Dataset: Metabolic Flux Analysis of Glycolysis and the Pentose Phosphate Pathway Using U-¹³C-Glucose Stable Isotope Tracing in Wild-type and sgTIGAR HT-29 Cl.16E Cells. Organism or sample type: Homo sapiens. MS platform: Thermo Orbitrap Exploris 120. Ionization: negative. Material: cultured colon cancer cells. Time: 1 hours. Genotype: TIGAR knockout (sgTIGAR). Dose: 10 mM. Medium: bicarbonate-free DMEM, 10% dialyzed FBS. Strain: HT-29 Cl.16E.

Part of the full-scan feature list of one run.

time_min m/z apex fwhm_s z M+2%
5.68 282.958 2.6e5 1 - -
5.68 133.014 1.3e6 3 - -
5.68 160.025 7.8e5 1 - -
5.68 195.033 5.4e5 1 - -
5.68 115.004 5.3e5 1 - -
5.68 87.009 2.8e5 2 - -
5.68 417.986 2.7e5 1 - -
5.68 116.026 2.6e5 1 - -
5.68 116.035 2.5e5 2 - -
5.68 438.020 1.8e5 4 - -
5.68 453.018 7.5e5 2 - -
5.68 168.981 3.7e5 1 - -
5.68 572.977 2.6e5 1 - -
5.68 336.069 2.6e5 2 - -
5.68 234.029 1.8e5 1 - -
5.69 550.995 2.8e5 1 - -
5.69 393.109 5.2e5 2 - -
5.70 416.843 6.8e5 4 - -
5.70 232.902 5.0e5 4 - -
5.70 532.829 3.4e5 7 - -
5.70 264.952 3.2e5 4 - -
5.70 279.949 2.4e5 4 - -
5.70 182.997 1.8e5 1 - -
5.70 412.870 1.7e6 4 1 -
5.70 488.877 9.8e5 4 - -
5.70 338.989 8.7e5 4 - -
5.70 586.854 6.1e5 3 - -
5.70 388.944 5.1e5 3 - -
5.70 556.787 5.0e5 2 - -
5.70 298.858 4.9e5 4 - -
5.70 318.920 4.2e5 2 - -
5.70 160.930 4.1e5 2 - -
5.70 258.926 3.7e5 5 - -
5.70 652.756 3.4e5 3 - -
5.70 521.983 3.0e5 4 - -
5.70 554.779 2.6e5 4 - -
5.70 275.045 2.1e5 2 - -
5.70 606.805 1.8e5 1 - -
5.70 280.947 1.8e5 4 - -
5.71 398.886 1.9e6 4 - -
